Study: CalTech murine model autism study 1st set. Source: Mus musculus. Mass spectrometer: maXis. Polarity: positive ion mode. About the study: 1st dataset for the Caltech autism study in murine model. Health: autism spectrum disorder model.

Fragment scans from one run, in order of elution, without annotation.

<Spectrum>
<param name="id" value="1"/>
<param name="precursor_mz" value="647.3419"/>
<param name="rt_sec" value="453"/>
<mz>98.9838 105.0665 109.0288 122.1008 127.0384 171.0060 173.0205 183.0003 184.0835 206.9726 207.0062 225.0158 239.2308 243.0303 245.0398 265.1179 281.0426 296.1777 313.2747 317.0629 318.0677 319.0641 323.9062 333.1559 351.1612 393.2685 398.2578 408.7493 437.2651 455.3525 499.5552 513.3141 586.1220 629.3336 630.3416 630.3924</mz>
<rel>208 32 64 31 60 49 294 46 31 31 291 92 48 121 49 30 217 30 111 1000 57 31 30 31 38 30 36 30 36 30 37 32 99 142 62 41</rel>
</Spectrum>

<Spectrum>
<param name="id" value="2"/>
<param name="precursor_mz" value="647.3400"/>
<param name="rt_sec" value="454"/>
<mz>98.9821 109.0307 127.0398 133.1042 145.0516 155.0104 171.0023 173.0239 177.1663 182.9995 183.0599 201.0306 203.1062 205.1845 207.0047 238.1122 243.0264 245.0412 277.0960 279.1157 281.0394 297.1736 313.2762 317.0630 318.0681 351.1693 371.0484 413.9019 429.2318 447.3486 482.3156 485.1176 553.2119 557.3114 562.3511 629.3368</mz>
<rel>226 108 150 112 118 139 247 213 65 59 84 57 68 57 709 65 61 93 70 63 397 63 207 1000 139 122 57 59 97 61 78 70 61 59 68 264</rel>
</Spectrum>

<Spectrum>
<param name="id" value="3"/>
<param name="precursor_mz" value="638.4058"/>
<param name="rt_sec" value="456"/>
<mz>83.0499 85.0640 106.0630 132.0428 134.0598 135.0617 137.1010 152.0704 153.0435 153.0751 154.0726 157.0971 162.1388 187.1458 189.1306 203.1384 205.1606 207.1433 249.9264 266.0862 308.2052 346.1001 383.3605 424.3180 451.3088 453.0976 456.1801 469.3345 516.8051 616.4666 620.4068 621.4388 624.4110 635.4133 636.4529 638.4070</mz>
<rel>26 28 28 34 781 88 26 706 26 75 32 26 38 64 29 30 94 39 31 28 29 26 28 35 29 26 34 31 26 31 37 30 29 33 72 1000</rel>
</Spectrum>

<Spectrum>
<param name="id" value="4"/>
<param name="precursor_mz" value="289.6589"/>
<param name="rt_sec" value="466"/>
<mz>83.0869 86.0952 97.0883 112.9896 117.0703 124.9981 135.1169 167.0236 170.9140 181.0210 184.0515 184.0749 192.9808 198.9253 206.9320 227.0264 240.0960 240.9526 256.0037 260.0226 265.1193 265.2531 269.9724 270.9725 271.9918 274.0088 274.0335 278.1468 279.1671 286.0021 288.1510</mz>
<rel>196 168 179 152 201 152 141 130 168 239 207 457 120 185 125 141 1000 299 946 163 147 435 228 196 174 239 125 125 141 185 228</rel>
</Spectrum>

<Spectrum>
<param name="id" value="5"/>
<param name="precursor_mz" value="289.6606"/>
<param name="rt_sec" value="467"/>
<mz>83.0483 85.1025 111.0796 132.9944 133.1000 146.9856 149.1267 165.1736 166.0602 168.0389 176.0242 179.0839 184.0724 195.0990 197.1886 206.9246 209.9379 221.0264 230.9932 232.9506 240.0967 247.0074 252.9566 253.0991 256.0051 270.9547 274.0053 274.9518 287.1509 288.1542</mz>
<rel>232 204 176 197 204 183 211 197 232 190 197 225 401 169 275 479 225 211 225 176 1000 239 190 211 359 183 387 176 225 225</rel>
</Spectrum>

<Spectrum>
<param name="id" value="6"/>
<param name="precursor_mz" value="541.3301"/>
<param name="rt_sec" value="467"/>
<mz>85.0466 86.0968 104.1046 123.1135 134.0470 166.0620 187.1044 198.9626 229.0699 238.1095 238.8292 242.2822 242.9103 245.1109 247.2357 248.0566 256.9737 259.1229 276.0807 339.2226 339.2867 341.9063 359.0291 362.9300 457.2436 483.2239 485.2628 486.2867 499.5124 522.3487 524.2565 538.3406 539.2206 539.2614 539.3182 541.3278</mz>
<rel>64 71 400 62 62 64 57 62 60 60 62 62 68 57 93 66 75 57 60 104 62 66 62 102 75 62 1000 77 73 66 60 99 66 86 669 395</rel>
</Spectrum>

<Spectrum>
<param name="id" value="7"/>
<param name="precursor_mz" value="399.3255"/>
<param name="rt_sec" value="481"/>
<mz>86.0971 105.0416 107.0844 135.1153 148.1197 155.0857 155.1084 159.1224 167.1111 171.0179 177.1606 185.1323 189.0007 201.1631 206.1600 207.1370 209.1510 211.1193 215.1790 224.0539 225.1602 227.1764 243.2086 251.2016 257.0810 275.1957 304.2403 310.1932 315.1978 357.2874 363.2191 365.3268 381.3307 397.1551 397.2582 397.3100</mz>
<rel>1000 517 417 633 400 400 367 367 600 350 400 433 417 517 450 467 450 550 967 467 367 483 500 400 600 367 567 350 417 467 400 500 467 550 400 900</rel>
</Spectrum>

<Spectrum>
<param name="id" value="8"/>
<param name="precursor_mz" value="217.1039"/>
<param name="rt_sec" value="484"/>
<mz>118.9210 128.0647 133.9236 149.0097 167.0800 175.1133 183.1095 184.0839 195.1030 217.1013</mz>
<rel>79 72 57 86 75 93 57 108 362 1000</rel>
</Spectrum>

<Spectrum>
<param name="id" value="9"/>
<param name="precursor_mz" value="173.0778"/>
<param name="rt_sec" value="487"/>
<mz>111.9730 133.9229 140.9457 143.9738 149.9408 150.9709 154.9629 173.0780</mz>
<rel>99 103 99 89 94 85 122 1000</rel>
</Spectrum>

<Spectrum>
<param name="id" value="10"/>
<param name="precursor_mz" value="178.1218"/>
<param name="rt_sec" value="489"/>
<mz>118.0827 119.0503 132.0830 135.9241 136.9534 178.1239</mz>
<rel>89 316 48 72 72 1000</rel>
</Spectrum>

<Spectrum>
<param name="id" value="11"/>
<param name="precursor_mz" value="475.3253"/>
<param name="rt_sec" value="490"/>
<mz>85.0253 96.0879 97.0259 101.0231 103.0378 132.1004 145.0478 150.1387 188.1192 192.0163 199.1511 201.0767 202.0769 203.1074 239.2368 244.2341 313.2186 313.2705 326.2818 339.2852 341.2663 355.2857 393.3193 397.2984 398.2979 418.0896 422.8024 437.7974 441.3820 455.3490 457.3302 458.8593 465.3282 472.3806 473.3459 475.3284</mz>
<rel>216 54 119 64 89 86 117 68 64 95 56 66 105 58 333 62 56 613 64 138 56 82 58 107 66 78 54 56 66 64 84 64 56 89 107 1000</rel>
</Spectrum>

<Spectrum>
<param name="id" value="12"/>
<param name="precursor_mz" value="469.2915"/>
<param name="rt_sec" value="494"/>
<mz>75.0420 83.0844 98.9832 99.1178 155.0094 173.0187 175.0204 229.0477 230.0519 297.2786 395.2547 469.2943</mz>
<rel>47 79 306 46 1000 235 37 442 35 85 124 664</rel>
</Spectrum>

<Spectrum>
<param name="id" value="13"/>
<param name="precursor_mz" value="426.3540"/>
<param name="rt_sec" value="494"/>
<mz>85.0276 109.0948 123.1192 128.0600 133.8968 137.0626 138.0626 145.0974 154.9393 155.0090 163.0751 164.1503 178.0486 190.1750 193.0211 219.1715 221.1884 227.1424 263.0638 265.0759 269.1021 299.2336 299.2574 313.2795 332.3277 355.2573 367.2751 373.2288 375.1345 389.2653 391.3753 393.3033 407.2570 407.3308 424.1060 426.3579</mz>
<rel>562 53 64 71 59 135 64 53 82 114 57 55 64 84 68 55 89 53 53 62 59 71 158 247 57 55 55 96 55 55 66 75 112 75 73 1000</rel>
</Spectrum>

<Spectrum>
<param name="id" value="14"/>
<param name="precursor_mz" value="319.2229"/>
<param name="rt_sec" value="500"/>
<mz>95.0919 113.9647 116.9704 129.1042 139.9892 141.0213 154.9861 157.1023 167.0384 173.0815 191.1229 212.1262 215.1695 217.1725 218.1242 219.1801 219.2104 223.1713 233.1978 235.1780 239.1549 247.1413 256.2305 269.1598 273.1346 274.9169 276.1148 290.6902 296.6748 297.1754 297.3165 297.6904 298.0984 306.1704 317.6880 319.2201</mz>
<rel>113 236 87 109 356 87 95 142 120 120 98 120 98 120 109 91 87 178 95 84 105 98 91 120 167 105 120 149 142 389 164 233 87 178 91 1000</rel>
</Spectrum>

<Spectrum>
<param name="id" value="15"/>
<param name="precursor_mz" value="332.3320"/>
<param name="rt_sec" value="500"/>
<mz>79.0524 83.0845 91.0527 93.0701 95.0835 97.0961 111.0420 121.0139 149.1302 166.1173 172.0538 187.1469 212.1507 215.1837 219.1397 231.0857 239.1555 239.2385 240.2688 248.1520 249.1670 295.6885 297.0856 298.1888 298.7022 299.2144 299.6793 300.6936 307.2002 308.1949 309.7070 313.2044 313.2624 314.0917 326.7764 332.3312</mz>
<rel>39 41 68 55 39 37 36 42 47 46 37 59 39 44 46 36 91 199 165 49 80 138 47 259 91 73 44 49 42 47 59 36 52 47 36 1000</rel>
</Spectrum>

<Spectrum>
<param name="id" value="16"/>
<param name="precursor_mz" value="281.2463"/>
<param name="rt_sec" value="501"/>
<mz>81.0681 95.0855 109.0990 133.0900 149.1306 153.1220 154.9428 178.1026 185.1315 190.9676 196.1401 198.9812 204.0428 210.9633 211.1713 216.9810 221.1507 221.2257 225.1788 242.2850 244.2209 246.9875 262.1266 265.2561 268.1757 279.0900 281.2457</mz>
<rel>88 75 88 142 56 112 61 86 78 136 72 43 67 48 45 70 53 53 40 56 75 51 45 72 112 51 1000</rel>
</Spectrum>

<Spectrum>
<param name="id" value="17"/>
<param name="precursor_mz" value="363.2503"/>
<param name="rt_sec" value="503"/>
<mz>81.0683 102.0921 109.0657 109.1018 123.0424 123.1125 137.0598 149.0571 151.1411 163.0788 164.0777 170.1034 173.1365 198.1900 210.0975 230.1545 255.0860 257.2150 285.2467 298.2557 303.1831 303.2226 325.2365 325.3727 326.1021 329.1114 337.2777 341.3258 342.1695 345.2741 346.2856 347.2355 348.8707 355.0143 358.1489 363.2513</mz>
<rel>45 37 65 33 213 43 154 120 57 82 33 39 48 59 36 34 57 43 51 39 33 33 33 42 50 62 40 31 53 102 70 34 39 37 36 1000</rel>
</Spectrum>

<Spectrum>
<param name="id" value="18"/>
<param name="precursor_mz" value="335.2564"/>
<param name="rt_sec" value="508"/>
<mz>84.0806 91.0594 93.0738 95.0817 109.1039 117.0702 121.0476 123.0819 123.1151 126.0620 139.0709 150.1329 193.1561 221.1422 227.1828 233.1616 235.1782 243.2135 248.1794 279.1517 279.1970 289.9500 295.1670 303.6952 313.2627 319.1944 333.1408 333.1949 333.3369 335.2560</mz>
<rel>83 114 102 83 99 83 64 117 87 61 224 80 76 72 68 121 140 68 68 106 80 80 99 133 110 91 83 64 117 1000</rel>
</Spectrum>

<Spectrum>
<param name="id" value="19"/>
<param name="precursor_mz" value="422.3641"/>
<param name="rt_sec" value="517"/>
<mz>93.0682 95.0866 109.0991 111.0814 120.0881 121.1024 137.0585 138.0627 145.1041 149.1318 151.0757 155.0120 156.0442 161.1307 169.1016 173.1298 175.1455 179.1398 189.1656 191.1738 201.1640 215.1798 217.1680 244.2085 263.2033 337.2554 346.1288 361.3099 362.3169 385.3152 386.3178 387.3247 407.3286 420.2700 420.3210 420.3443</mz>
<rel>95 69 103 101 113 101 901 164 122 135 166 78 88 82 101 107 78 69 86 95 162 118 82 84 67 71 78 1000 206 237 147 67 69 74 90 76</rel>
</Spectrum>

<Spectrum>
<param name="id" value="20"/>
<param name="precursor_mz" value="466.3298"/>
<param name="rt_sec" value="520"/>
<mz>95.0868 140.0662 149.0086 152.0749 154.9756 155.0085 181.1312 182.0909 189.1710 208.1063 242.1223 245.1162 294.2703 294.3167 295.2779 295.3185 312.2596 312.3247 313.3226 321.1617 336.1687 339.8122 345.2840 361.2927 372.3429 373.3180 387.2655 392.2559 396.1983 402.3607 423.2792 445.3859 448.3062 452.9745 464.3461 466.3303</mz>
<rel>40 90 36 49 35 118 44 33 51 49 44 33 40 218 32 119 56 156 56 31 31 31 40 41 32 37 36 53 65 31 36 47 51 64 45 1000</rel>
</Spectrum>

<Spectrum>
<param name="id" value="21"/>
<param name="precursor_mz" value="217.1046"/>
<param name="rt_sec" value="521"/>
<mz>133.9301 153.1232 179.0222 203.1358 209.0884 217.1046</mz>
<rel>158 142 75 104 121 1000</rel>
</Spectrum>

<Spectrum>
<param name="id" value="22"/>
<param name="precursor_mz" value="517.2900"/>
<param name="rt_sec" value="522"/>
<mz>97.0276 121.0994 155.0027 164.1483 170.9964 174.0921 175.0855 176.9854 194.0802 195.0017 225.1937 230.0452 233.0348 249.1046 251.0265 257.1507 270.1505 270.8843 313.2425 339.1361 341.3018 383.2636 411.2039 411.2593 425.2445 425.3741 426.2459 431.2568 475.3387 485.4098 485.8424 496.8180 499.2839 514.1899 514.4265 517.2947</mz>
<rel>29 32 30 38 28 28 37 111 50 65 33 27 36 30 84 35 32 37 35 28 32 28 31 35 121 31 43 32 42 43 31 47 62 35 43 1000</rel>
</Spectrum>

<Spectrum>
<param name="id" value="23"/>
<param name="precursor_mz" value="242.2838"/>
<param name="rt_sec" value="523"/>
<mz>85.0972 91.0530 133.1010 143.0031 150.1531 151.1096 195.9669 198.2207 225.1049</mz>
<rel>538 692 590 1000 436 487 487 667 564</rel>
</Spectrum>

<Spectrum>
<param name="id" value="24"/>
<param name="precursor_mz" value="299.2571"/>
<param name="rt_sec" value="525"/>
<mz>79.0565 81.0726 83.0887 85.1011 91.0511 93.0715 95.0842 97.0987 107.0868 109.0888 111.1139 121.0929 129.0932 141.1277 145.0457 169.1211 171.0117 177.1607 183.1776 185.0943 189.1620 231.0852 234.2281 235.2439 243.2342 246.2183 253.2439 255.1611 259.1666 263.2410 265.1042 267.1463 272.9347 281.2528 297.2405 299.2587</mz>
<rel>72 46 49 112 40 44 97 167 51 44 51 36 55 84 38 36 65 74 59 53 51 42 55 53 93 44 91 49 63 42 59 65 40 103 40 1000</rel>
</Spectrum>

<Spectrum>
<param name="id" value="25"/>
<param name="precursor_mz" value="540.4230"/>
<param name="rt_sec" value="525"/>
<mz>104.1077 114.0699 123.1149 124.1202 138.0561 147.0836 153.1258 175.9937 188.1043 198.9724 229.0380 235.0632 239.2274 244.1368 265.9354 270.1140 283.2626 284.2614 322.2040 340.3187 340.6874 341.3255 366.3322 397.3660 405.2168 407.2686 447.2192 472.0479 479.2663 479.3465 480.3659 517.7866 519.4103 537.2540 538.3707 540.4276</mz>
<rel>25 32 112 45 23 26 32 21 23 22 27 22 22 26 25 22 192 35 35 606 31 177 29 29 36 23 22 22 30 61 26 23 22 41 57 1000</rel>
</Spectrum>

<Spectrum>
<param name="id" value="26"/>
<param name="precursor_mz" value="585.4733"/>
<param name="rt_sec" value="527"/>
<mz>95.0873 108.0863 121.1033 159.1178 161.1323 163.0501 165.1358 173.1358 175.1452 217.1974 230.0578 235.2111 243.2113 245.9677 253.2144 261.2224 271.2257 279.2011 279.2310 280.2390 297.2411 298.2381 315.2017 315.2553 316.2547 349.2509 529.8439 549.4503 559.3320 560.3409 567.3023 567.4631 568.4730 577.3419 578.3500 583.4682</mz>
<rel>151 90 233 120 213 90 98 140 87 165 90 106 148 123 92 157 140 115 997 202 1000 118 92 230 120 92 146 98 580 168 101 756 151 109 104 95</rel>
</Spectrum>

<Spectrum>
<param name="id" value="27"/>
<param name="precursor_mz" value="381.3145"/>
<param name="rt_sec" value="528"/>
<mz>95.0843 119.0837 123.1164 131.0771 135.1169 139.1115 143.0904 145.1037 147.1177 149.1115 149.1306 161.1288 163.1462 171.1185 177.1606 187.1488 193.1158 199.1457 203.1551 213.1609 214.2694 216.0229 239.1824 245.1903 247.2001 253.1949 273.2206 279.2679 293.2214 299.2408 311.3187 315.9342 332.2260 372.7753 379.2861 381.3157</mz>
<rel>135 122 109 191 130 200 183 109 130 109 252 222 152 174 109 113 139 113 135 143 104 113 135 161 122 113 287 109 191 113 113 156 109 217 191 1000</rel>
</Spectrum>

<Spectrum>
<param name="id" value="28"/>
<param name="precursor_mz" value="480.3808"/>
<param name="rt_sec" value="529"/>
<mz>95.0884 111.0327 135.1176 139.1139 145.1022 147.1146 149.1325 150.1371 155.0102 156.0189 159.1166 161.1309 175.1492 187.1462 201.1602 203.1833 204.1480 205.1614 211.1467 213.1650 215.1752 219.1734 227.1774 229.0426 231.1794 233.1860 245.1918 253.1857 286.2217 287.2397 381.3049 409.3444 421.3384 439.3544 440.3589 441.3766</mz>
<rel>63 54 92 79 95 97 148 51 97 95 58 79 70 50 62 77 54 52 52 73 55 78 76 80 64 59 230 55 56 59 76 165 162 1000 314 51</rel>
</Spectrum>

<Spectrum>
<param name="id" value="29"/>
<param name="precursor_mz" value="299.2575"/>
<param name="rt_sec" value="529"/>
<mz>83.0859 94.0742 95.0853 109.0968 119.0821 123.0798 133.0851 137.1333 144.1120 147.1120 149.1323 154.9918 163.1451 165.0799 167.1484 179.1781 181.0468 189.1592 219.1144 219.1732 231.1357 233.8870 240.1490 245.2247 246.9501 247.1812 259.8922 268.1370 269.1755 270.2145 277.1585 280.1417 282.2771 283.2049 284.2514 297.6958</mz>
<rel>667 604 438 750 583 458 521 563 667 792 583 417 396 709 396 500 667 1000 396 396 458 500 750 458 583 812 563 667 583 396 646 646 625 417 542 583</rel>
</Spectrum>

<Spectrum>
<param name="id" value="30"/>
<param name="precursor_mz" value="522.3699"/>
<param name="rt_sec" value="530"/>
<mz>83.0847 111.1173 112.8673 135.1177 142.0255 147.1180 148.0456 149.1292 150.0388 155.0084 161.1336 163.1471 182.1603 184.0706 229.0472 244.2121 275.2722 283.2474 297.2587 312.2789 337.0990 353.2226 353.3065 354.2887 381.3486 382.3608 448.1311 449.3542 453.0308 475.3840 485.2381 497.3413 503.3144 509.2718 519.3306 520.3345</mz>
<rel>36 38 45 52 1000 56 38 59 41 59 128 67 45 66 76 37 66 45 48 43 38 43 471 51 268 70 45 56 63 38 44 36 37 59 62 40</rel>
</Spectrum>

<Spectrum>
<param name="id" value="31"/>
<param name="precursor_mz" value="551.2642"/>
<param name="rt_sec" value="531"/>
<mz>142.0244 173.1281 209.1972 211.1239 288.1588 308.2961 321.1469 343.1604 343.2704 405.1715 407.2242 408.2306 413.1671 421.1992 423.2482 435.2197 436.2229 449.2330 450.1838 450.2387 451.2449 478.8139 479.2599 494.2242 495.2677 496.2799 508.2378 523.2645 524.2664 529.2567 531.3558 535.2320 537.0042 543.7758 548.3129 551.2668</mz>
<rel>41 32 31 30 34 35 39 34 32 36 111 40 39 29 51 69 36 53 37 64 56 29 33 46 30 36 67 198 47 47 40 34 36 35 33 1000</rel>
</Spectrum>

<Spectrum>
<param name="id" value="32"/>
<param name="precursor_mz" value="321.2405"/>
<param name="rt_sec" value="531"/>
<mz>81.0714 89.0256 141.0161 143.1518 151.0410 176.1553 227.1654 234.1485 243.1650 262.0910 270.1341 284.2610 292.1866 301.1926 308.1892 310.6778 319.2292 319.2853 321.2449</mz>
<rel>137 245 137 151 187 237 223 137 259 166 237 194 166 288 417 173 115 194 1000</rel>
</Spectrum>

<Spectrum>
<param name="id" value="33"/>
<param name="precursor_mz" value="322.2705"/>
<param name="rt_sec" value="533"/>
<mz>86.0954 95.0842 101.0572 123.1185 137.0577 145.0588 185.0438 209.0800 209.1042 210.9643 234.2129 245.0145 256.1012 266.0600 272.1839 285.1088 290.9253 292.1962 292.7032 302.2823 303.1911 311.2207 313.1661 320.2178 320.6794 322.2737</mz>
<rel>101 76 97 119 86 101 58 79 137 101 97 50 115 61 90 86 90 324 130 50 58 115 94 76 112 1000</rel>
</Spectrum>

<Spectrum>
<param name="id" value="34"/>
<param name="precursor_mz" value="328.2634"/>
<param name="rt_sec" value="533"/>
<mz>83.0486 105.0664 115.0527 129.0676 131.0747 142.0746 159.1148 161.1044 164.9423 171.1177 173.1297 178.2047 185.0967 186.2184 187.1482 201.1677 203.1414 209.0789 209.1367 215.1823 219.2143 227.1720 228.7491 251.1295 263.2325 265.1331 267.2092 269.0249 304.1438 311.0809 311.2225 312.2982 314.0769 326.3091 326.3770 328.2640</mz>
<rel>70 76 52 64 117 87 82 85 70 146 64 120 73 52 114 64 87 61 76 108 64 90 55 61 70 105 52 82 93 61 58 73 64 58 1000 257</rel>
</Spectrum>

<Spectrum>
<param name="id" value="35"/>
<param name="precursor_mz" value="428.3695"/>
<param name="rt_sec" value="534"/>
<mz>83.0474 84.9963 85.0275 87.0343 121.0895 129.1037 144.0999 149.1326 151.1445 163.9924 165.0181 177.1622 180.1055 189.9818 207.1679 215.0445 237.1641 246.1971 275.2084 285.0878 294.1208 297.2107 301.1161 305.2202 311.2947 319.2166 363.2617 369.3010 372.0957 385.1828 397.2393 409.3536 411.3277 416.8895 426.2708 428.3716</mz>
<rel>45 51 277 43 37 45 51 40 51 43 37 70 37 42 42 57 37 43 37 39 48 40 43 42 39 57 39 113 37 59 43 104 39 46 523 1000</rel>
</Spectrum>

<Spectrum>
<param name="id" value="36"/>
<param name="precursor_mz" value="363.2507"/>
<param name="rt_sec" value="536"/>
<mz>105.0680 137.0600 165.0021 177.0201 184.0725 207.1128 221.0711 230.1216 246.0986 269.2258 297.8490 307.1157 318.7731 319.2224 342.2379 343.2566 344.2682 361.2347 361.3137 361.4175 361.7412 363.2484</mz>
<rel>45 136 38 60 51 43 62 45 75 45 38 43 73 58 47 75 45 1000 90 40 40 448</rel>
</Spectrum>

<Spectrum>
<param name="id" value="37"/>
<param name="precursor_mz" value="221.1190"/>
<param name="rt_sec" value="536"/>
<mz>79.0483 81.0705 108.8722 127.0405 130.0782 131.0015 131.0605 133.1015 135.1195 146.0692 149.0102 149.0791 157.0143 157.1032 166.0771 167.0215 171.0122 171.1137 185.0356 185.1354 210.0851 221.1193</mz>
<rel>67 58 151 78 61 113 61 75 78 133 70 72 72 55 72 159 64 75 64 58 81 1000</rel>
</Spectrum>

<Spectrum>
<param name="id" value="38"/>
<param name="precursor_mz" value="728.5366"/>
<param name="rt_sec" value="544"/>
<mz>337.2053 374.2562 374.7600 377.2656 378.2694 551.3969 551.9016</mz>
<rel>32 149 60 1000 221 77 38</rel>
</Spectrum>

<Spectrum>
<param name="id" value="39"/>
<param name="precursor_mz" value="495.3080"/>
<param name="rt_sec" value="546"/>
<mz>85.0996 89.0614 98.9817 101.0555 105.0635 123.1149 137.0611 153.0537 155.0107 166.0920 177.0542 177.0907 179.0776 181.0426 185.0234 191.0982 204.0514 216.1755 218.0927 227.1562 247.0625 272.0839 285.2679 289.1577 341.3057 342.3122 357.2572 379.3104 387.3300 391.8257 421.2608 433.3288 434.3143 451.3288 477.3055 493.3236</mz>
<rel>121 99 57 89 72 54 54 72 198 59 59 62 74 102 64 54 59 57 62 59 79 59 82 82 1000 104 59 74 97 67 129 163 62 77 203 129</rel>
</Spectrum>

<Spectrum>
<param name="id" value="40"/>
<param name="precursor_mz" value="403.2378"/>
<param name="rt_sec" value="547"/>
<mz>91.0546 122.0552 138.1044 154.9633 162.1059 187.0286 188.1042 189.1242 193.9981 198.0918 200.1411 202.1201 203.1142 204.1363 213.1046 215.1232 219.1087 221.0085 228.1422 241.1402 256.2140 289.0916 337.2108 337.2739 343.1667 359.1776 359.2824 363.0349 371.2744 373.1912 374.1929 398.8471 401.1935 401.2646 401.3282 403.2410</mz>
<rel>140 140 158 100 91 122 244 136 118 149 127 253 113 109 104 118 154 113 226 91 167 181 122 104 113 91 91 113 100 118 140 118 145 1000 113 570</rel>
</Spectrum>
